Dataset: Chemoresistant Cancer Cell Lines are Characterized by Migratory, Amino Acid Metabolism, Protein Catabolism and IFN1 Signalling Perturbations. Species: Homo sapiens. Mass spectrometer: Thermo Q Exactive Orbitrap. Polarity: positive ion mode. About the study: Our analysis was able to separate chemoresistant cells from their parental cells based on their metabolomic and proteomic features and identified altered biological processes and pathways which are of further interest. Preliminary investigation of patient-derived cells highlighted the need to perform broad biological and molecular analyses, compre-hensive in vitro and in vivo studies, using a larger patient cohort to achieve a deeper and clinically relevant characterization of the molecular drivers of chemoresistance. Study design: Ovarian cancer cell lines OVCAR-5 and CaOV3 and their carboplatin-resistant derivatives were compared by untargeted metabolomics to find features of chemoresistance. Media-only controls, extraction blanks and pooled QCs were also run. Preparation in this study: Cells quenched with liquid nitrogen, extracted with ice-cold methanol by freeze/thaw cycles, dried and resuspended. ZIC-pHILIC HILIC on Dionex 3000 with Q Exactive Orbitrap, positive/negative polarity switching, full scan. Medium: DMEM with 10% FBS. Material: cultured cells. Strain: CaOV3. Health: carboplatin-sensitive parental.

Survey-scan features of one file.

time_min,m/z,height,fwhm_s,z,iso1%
7.23,206.048,1.7e6,11,-,-
7.25,355.110,3.1e6,11,1,27
7.25,202.180,2.9e6,9,-,-
7.25,470.106,1.9e6,5,-,-
7.25,154.086,1.3e6,17,-,-
7.25,187.097,1.2e6,13,-,-
7.25,529.357,1.1e6,30,-,-
7.26,152.050,4.5e6,9,-,-
7.26,579.969,1.4e6,25,-,-
7.26,323.106,1.4e6,10,-,-
7.26,127.050,9.7e5,7,-,-
7.28,197.104,3.4e6,13,-,-
7.28,784.583,1.5e6,27,-,-
7.28,146.081,1.4e6,10,-,-
7.29,176.038,4.6e6,10,-,-
7.29,229.118,2.9e6,8,-,-
7.31,224.022,6.3e6,12,-,-
7.31,130.086,3.9e6,11,-,-
7.31,250.093,1.7e6,12,-,-
7.31,127.070,1.6e6,13,-,-
7.34,519.039,4.1e6,14,-,-
7.34,206.996,3.0e6,12,-,-
7.34,160.036,1.8e6,11,-,-
7.34,114.030,1.5e6,13,-,-
7.34,206.093,1.5e6,11,-,-
7.34,522.035,1.5e6,11,-,-
7.34,232.061,1.2e6,9,-,-
7.35,911.244,6.0e6,10,1,48
7.35,297.090,2.7e6,13,-,-
7.35,116.071,1.6e6,12,-,-
7.35,102.091,9.8e5,14,-,-
7.37,518.042,5.3e6,13,-,-
7.37,520.040,3.6e6,14,-,-
7.37,974.155,1.6e6,9,1,46
7.37,114.037,1.2e6,12,-,-
7.39,517.040,6.0e6,13,-,-
7.39,733.557,2.5e6,27,1,55
7.39,972.153,1.4e6,10,-,-
7.39,730.537,1.3e6,26,-,-
7.40,232.192,3.2e6,9,-,-
7.40,335.106,3.1e6,19,-,-
7.40,158.081,1.7e6,23,-,-
7.40,621.986,1.6e6,22,1,48
7.40,1098.997,1.2e6,15,-,-
7.42,147.077,3.1e6,15,-,-
7.42,383.218,1.6e6,21,-,-
7.42,521.040,1.1e6,14,-,-
7.42,812.614,1.0e6,18,-,-
7.43,786.599,5.7e6,27,-,-
7.43,746.605,1.4e6,27,-,-
7.43,162.985,1.2e6,21,-,-
7.43,704.520,1.0e6,18,-,-
7.43,300.204,9.6e5,18,-,-
7.45,581.967,1.6e6,15,-,-
7.46,400.244,1.6e6,20,-,-
7.46,269.138,1.4e6,10,-,-
7.46,104.071,1.1e6,24,-,-
7.46,232.066,9.5e5,8,-,-
7.48,213.099,5.7e6,27,-,-
7.48,732.553,5.4e6,26,-,-
7.49,232.199,2.5e6,8,-,-
7.49,140.082,2.4e6,12,-,-
7.49,619.987,1.6e6,27,1,54
7.49,220.082,1.5e6,17,-,-
7.51,130.967,2.0e6,16,-,-
7.51,302.124,1.4e6,15,-,-
7.51,209.103,1.2e6,25,-,-
7.51,98.024,1.2e6,22,-,-
7.51,244.154,1.1e6,13,-,-
7.51,697.218,9.9e5,10,-,-
7.52,202.107,4.2e6,16,1,11
7.52,246.114,4.2e6,20,-,-
7.52,214.091,3.5e6,24,-,-
7.52,762.590,1.6e6,23,-,-
7.52,220.100,1.6e6,9,-,-
7.52,245.118,1.3e6,8,-,-
7.52,813.683,1.1e6,20,-,-
7.54,171.113,5.7e6,34,1,10
7.54,233.092,2.0e6,12,-,-
7.54,220.140,1.9e6,18,-,-
7.54,324.092,1.9e6,10,-,-
7.54,220.136,1.5e6,11,-,-
7.54,682.574,1.3e6,10,-,-
7.54,95.060,1.2e6,15,-,-
7.54,132.965,1.1e6,20,-,-
7.54,589.645,1.0e6,6,-,-
7.55,154.050,3.1e6,12,-,-
7.55,593.642,2.8e6,15,-,-
7.55,591.644,2.5e6,15,-,-
7.55,414.781,1.5e6,17,-,-
7.57,504.709,6.0e6,19,-,-
7.57,255.098,3.9e6,25,-,-
7.57,595.640,1.7e6,10,-,-
7.57,130.159,1.0e6,25,-,-
7.58,146.027,4.8e6,14,-,-
7.58,373.233,3.7e6,33,-,-
7.58,184.097,1.9e6,23,-,-
7.58,453.188,1.3e6,8,-,-
7.58,257.150,1.3e6,15,-,-
7.58,229.155,1.1e6,17,-,-
7.60,502.711,6.6e6,15,-,-
7.60,139.050,4.6e6,15,-,-
7.60,500.713,3.2e6,16,-,-
7.60,506.708,2.9e6,15,-,-
7.60,90.055,1.6e6,21,-,-
7.60,327.846,1.6e6,15,-,-
7.60,276.196,1.3e6,25,-,-
7.60,232.243,1.2e6,9,-,-
7.60,228.087,1.2e6,16,-,-
7.60,150.034,1.0e6,12,-,-
7.60,120.044,9.8e5,4,-,-
7.61,121.040,2.1e6,16,-,-
7.61,243.103,2.0e6,13,-,-
7.61,151.097,1.3e6,11,-,-
7.61,120.056,1.2e6,7,-,-
7.63,195.076,1.4e6,8,-,-
7.63,310.129,1.2e6,14,-,-
7.64,311.074,4.6e6,12,1,19
7.64,306.128,1.5e6,14,-,-
7.66,134.081,2.5e6,11,-,-
7.66,106.086,1.1e6,18,-,-
7.66,324.866,1.1e6,13,-,-
7.66,198.078,1.0e6,9,-,-
7.67,396.181,3.2e6,9,-,-
7.67,273.058,1.9e6,21,-,-
7.67,219.080,1.4e6,7,-,-
7.67,258.074,1.2e6,13,-,-
7.67,235.926,1.2e6,16,-,-
7.69,170.105,5.1e6,5,-,-
7.69,232.192,2.1e6,9,-,-
7.69,530.185,1.4e6,8,-,-
7.69,271.074,1.2e6,11,-,-
7.70,137.046,4.8e6,14,-,-
7.70,170.142,4.2e6,13,-,-
7.70,144.994,1.8e6,13,-,-
7.72,274.055,6.6e6,21,-,-
7.72,475.325,1.3e6,11,-,-
7.72,285.817,1.3e6,15,-,-
7.73,232.116,5.3e6,5,-,-
7.73,118.065,1.5e6,8,-,-
7.73,488.870,1.4e6,8,-,-
7.73,169.069,1.3e6,15,-,-
7.75,106.065,1.6e6,9,-,-
7.75,265.176,1.3e6,15,-,-
7.76,124.076,6.5e6,15,-,-
7.76,300.040,4.2e6,15,-,-
7.76,274.033,2.0e6,13,-,-
7.76,390.971,1.4e6,6,-,-
7.76,372.751,1.2e6,17,-,-
7.78,450.895,4.9e6,15,-,-
7.78,454.892,4.3e6,13,-,-
7.78,302.038,2.1e6,15,-,-
7.78,174.074,2.1e6,11,-,-
7.78,139.087,2.0e6,15,-,-
7.79,275.027,6.6e6,11,-,-
7.79,365.959,4.1e6,12,-,-
7.79,180.102,2.3e6,13,-,-
7.79,541.826,2.3e6,14,-,-
7.79,138.055,1.7e6,15,-,-
7.79,171.060,1.6e6,6,-,-
7.81,147.978,1.4e6,33,-,-
7.82,168.965,1.6e6,9,-,-
7.82,171.208,1.3e6,10,-,-
7.84,543.824,2.0e6,5,-,-
7.85,100.112,2.6e6,15,-,-
7.87,173.081,4.2e6,18,-,-
7.87,170.111,4.2e6,7,-,-
7.87,170.140,4.2e6,5,-,-
7.87,102.091,2.4e6,16,-,-
7.88,701.492,2.3e6,13,-,-
7.90,616.407,2.8e6,26,-,-
7.90,85.026,2.7e6,17,-,-
7.90,170.026,2.5e6,7,-,-
7.91,232.065,4.5e6,4,-,-
7.95,398.180,1.6e6,8,-,-
7.96,102.055,5.4e6,9,-,-
7.96,378.149,1.9e6,12,-,-
7.96,233.951,1.6e6,8,-,-
7.96,332.331,1.2e6,21,-,-
7.96,114.091,1.1e6,34,-,-
7.98,113.071,5.2e6,10,-,-
7.98,593.642,1.8e6,30,-,-
7.98,154.061,1.7e6,11,-,-
7.98,198.078,1.2e6,5,-,-
7.99,327.847,1.8e6,42,-,-
7.99,483.211,1.5e6,8,-,-
7.99,730.537,1.0e6,38,-,-
8.02,190.108,2.3e6,21,-,-
8.02,787.602,2.0e6,54,-,-
8.04,276.196,1.4e6,34,-,-
8.04,220.147,1.3e6,8,-,-
8.04,503.193,1.3e6,9,-,-
8.04,98.024,1.1e6,15,-,-
8.05,482.215,4.1e6,16,-,-
8.05,454.164,1.3e6,10,-,-
8.05,263.085,9.4e5,20,-,-
8.07,283.104,6.4e6,13,1,16
8.07,151.062,4.5e6,11,-,-
8.07,312.130,4.1e6,14,-,-
8.07,136.076,1.2e6,16,-,-
8.07,687.214,1.0e6,14,-,-
8.08,391.284,1.4e6,61,-,-
8.08,170.107,9.9e5,6,-,-
8.10,112.087,4.4e6,52,-,-
8.10,158.081,3.7e6,12,-,-
8.10,758.567,2.9e6,77,1,55
8.10,232.193,1.8e6,7,-,-
8.10,288.253,1.4e6,96,-,-
8.10,734.564,1.1e6,23,-,-
8.11,760.584,6.3e6,80,-,-
8.11,222.123,4.3e6,24,-,-
8.11,786.599,3.4e6,75,-,-
8.11,732.553,3.3e6,78,-,-
8.11,383.217,1.2e6,44,-,-
8.11,561.209,9.9e5,21,-,-
8.11,386.052,9.5e5,9,-,-
8.13,276.728,1.4e6,11,-,-
8.13,366.094,1.2e6,24,-,-
8.13,300.204,1.1e6,12,-,-
8.14,206.081,6.1e6,14,1,16
8.14,254.102,5.5e6,12,-,-
8.14,95.060,1.6e6,44,-,-
8.14,247.144,1.1e6,11,-,-
8.16,284.295,1.6e6,35,-,-
8.17,241.093,5.0e6,13,-,-
8.17,162.055,2.8e6,13,-,-
8.17,281.820,2.3e6,62,-,-
8.17,341.764,2.0e6,44,-,-
8.17,372.751,1.2e6,40,-,-
8.17,208.097,1.0e6,15,-,-
8.17,369.934,9.4e5,16,-,-
8.17,221.092,9.4e5,10,-,-
8.19,228.179,6.6e6,83,-,-
8.19,410.138,5.8e6,14,1,23
8.19,490.176,1.5e6,17,1,34
8.19,227.103,1.5e6,25,-,-
8.19,257.150,1.2e6,74,-,-
8.20,328.908,1.2e6,11,-,-
8.20,260.160,1.1e6,29,-,-
8.20,460.865,9.7e5,11,-,-
8.22,332.111,9.4e5,22,-,-
8.23,599.402,2.5e6,46,-,-
8.23,505.243,1.6e6,33,-,-
8.25,328.842,3.3e6,45,-,-
8.26,228.087,5.9e6,17,-,-
8.26,144.961,2.7e6,9,-,-
8.26,733.556,1.7e6,77,-,-
8.26,142.086,1.6e6,23,-,-
8.26,229.082,1.2e6,9,-,-
8.26,146.958,1.2e6,12,-,-
8.26,220.163,9.5e5,6,-,-
8.28,144.994,2.5e6,27,-,-
8.28,196.884,1.5e6,40,-,-
8.28,98.024,1.4e6,5,-,-
8.29,325.849,3.2e6,59,-,-
8.29,144.992,2.1e6,31,-,-
8.29,351.124,1.3e6,34,-,-
8.31,150.113,3.5e6,17,-,-
8.31,283.818,3.0e6,48,-,-
8.31,141.114,2.1e6,53,-,-
8.31,203.103,1.8e6,19,-,-
8.31,414.781,1.6e6,41,-,-
8.31,237.108,1.0e6,12,-,-
8.31,184.061,9.8e5,17,-,-
8.32,192.888,5.6e6,108,-,-
8.32,234.919,5.2e6,54,-,-
8.32,130.967,2.6e6,79,-,-
8.32,160.097,2.4e6,27,-,-
8.32,569.232,1.8e6,36,1,28
8.32,194.084,1.5e6,34,-,-
8.32,285.817,1.5e6,45,-,-
8.32,527.225,1.4e6,25,-,-
8.32,145.005,1.1e6,10,-,-
8.34,154.050,1.8e6,12,-,-
8.35,130.050,1.7e6,17,-,-
8.35,784.583,1.2e6,31,-,-
8.35,643.269,1.0e6,27,-,-
8.37,197.129,5.3e6,15,-,-
8.38,268.104,6.4e6,15,1,15
8.38,234.077,4.9e6,15,-,-
8.38,144.973,1.6e6,33,-,-
8.40,453.845,2.6e6,35,-,-
8.40,113.035,2.6e6,11,-,-
8.40,609.284,9.8e5,29,-,-
8.41,144.963,2.1e6,5,-,-
8.41,144.998,1.7e6,20,-,-
8.41,146.961,9.8e5,5,-,-
8.43,535.248,3.2e6,35,1,28
8.43,323.181,1.0e6,38,-,-
8.44,215.139,1.5e6,44,-,-
8.44,144.967,1.5e6,35,-,-
8.44,132.965,1.4e6,60,-,-
8.44,140.046,1.4e6,9,-,-
8.44,600.404,1.1e6,16,-,-
8.46,417.775,3.8e6,46,-,-
8.46,353.209,1.1e6,14,-,-
8.46,214.100,1.1e6,35,-,-
8.47,293.113,3.3e6,13,1,25
8.47,144.970,2.2e6,77,-,-
8.47,267.174,1.2e6,14,-,-
8.47,537.246,1.1e6,9,-,-
8.47,85.028,9.8e5,8,-,-
8.49,440.149,3.6e6,17,1,25
8.49,244.097,2.3e6,15,-,-
8.49,453.188,1.7e6,16,-,-
8.49,416.779,1.1e6,44,-,-
8.49,186.124,9.4e5,48,-,-
8.51,251.078,6.1e6,14,-,-
8.51,176.038,6.0e6,20,-,-
8.51,323.851,2.6e6,48,-,-
8.51,258.074,2.0e6,35,-,-
8.51,515.263,1.8e6,19,-,-
8.51,222.087,1.6e6,16,-,-
8.51,239.141,1.4e6,18,-,-
8.51,191.049,1.1e6,20,-,-
8.52,147.984,6.8e6,154,-,-
8.52,162.113,1.9e6,13,-,-
8.52,276.728,1.1e6,17,-,-
8.54,194.886,5.2e6,102,-,-
8.54,257.113,4.1e6,14,-,-
8.54,137.046,2.1e6,13,-,-
8.55,148.043,6.8e6,24,-,-
8.55,463.210,3.7e6,14,1,28
8.55,220.029,1.6e6,7,-,-
8.55,433.203,1.5e6,15,-,-
8.57,209.104,3.5e6,18,-,-
8.58,246.114,6.5e6,23,-,-
8.58,265.176,2.3e6,16,-,-
8.58,147.077,1.1e6,12,-,-
8.60,136.023,3.2e6,15,-,-
8.61,214.082,4.9e6,17,-,-
8.61,203.111,1.7e6,16,-,-
8.61,138.034,1.2e6,13,-,-
8.61,413.288,1.1e6,29,-,-
8.61,462.350,1.1e6,15,-,-
8.63,184.097,6.2e6,18,-,-
8.63,90.055,4.9e6,24,-,-
8.63,88.022,2.2e6,11,-,-
8.63,477.219,1.6e6,12,-,-
8.63,469.197,1.6e6,15,-,-
8.63,439.229,1.4e6,11,-,-
8.64,112.051,4.4e6,15,-,-
8.64,419.196,1.1e6,15,-,-
8.64,390.224,1.0e6,22,-,-
8.64,210.899,1.0e6,6,-,-
8.66,446.218,1.4e6,17,-,-
8.67,220.082,6.1e6,11,-,-
8.67,447.214,4.6e6,13,1,28
8.67,220.160,3.8e6,5,-,-
8.67,98.024,3.2e6,21,-,-
8.67,574.225,3.2e6,15,-,-
8.67,245.118,2.2e6,19,-,-
8.67,165.058,1.6e6,15,-,-
8.67,145.005,1.3e6,5,-,-
8.67,276.127,1.1e6,25,-,-
8.69,220.140,6.9e6,20,-,-
8.69,220.147,4.5e6,9,-,-
8.69,324.092,3.0e6,24,-,-
8.69,158.118,2.8e6,15,-,-
8.69,391.072,1.9e6,25,-,-
8.69,174.113,1.2e6,24,-,-
8.69,116.034,1.1e6,19,-,-
8.69,140.071,1.1e6,11,-,-
8.70,220.136,2.9e6,11,-,-
8.70,417.198,1.8e6,12,-,-
8.70,482.897,1.3e6,18,-,-
8.70,702.229,1.0e6,6,-,-
8.72,594.209,6.7e6,12,1,28
8.72,138.066,3.0e6,16,-,-
8.72,180.077,2.9e6,15,-,-
8.72,198.069,1.3e6,9,-,-
8.72,521.252,1.3e6,24,-,-
8.72,575.229,1.2e6,11,-,-
8.72,259.111,1.0e6,16,-,-
8.72,288.123,9.8e5,17,-,-
8.73,301.036,3.0e6,23,-,-
8.73,391.967,2.7e6,16,-,-
8.75,480.900,2.6e6,15,-,-
8.75,92.058,1.0e6,15,-,-
8.75,424.255,1.0e6,21,-,-
8.76,728.210,3.9e6,17,-,-
8.76,389.968,3.1e6,15,-,-
8.76,353.044,1.8e6,14,-,-
8.78,573.230,5.0e6,12,-,-
8.78,481.175,4.2e6,15,1,30
8.78,478.901,1.7e6,16,-,-
8.78,206.102,1.0e6,26,-,-
8.78,340.281,9.3e5,6,-,-
8.79,646.264,2.6e6,16,1,36
8.79,114.037,1.6e6,15,-,-
8.79,260.009,9.4e5,22,-,-
8.81,550.197,3.2e6,12,1,35
8.81,91.052,2.2e6,17,-,-
8.81,415.039,1.6e6,18,-,-
8.81,303.034,1.5e6,23,-,-
8.81,174.058,1.4e6,16,-,-
8.81,438.055,1.1e6,14,-,-
8.82,91.055,5.4e6,16,-,-
8.82,398.174,1.8e6,16,-,-
8.82,400.244,1.7e6,22,-,-
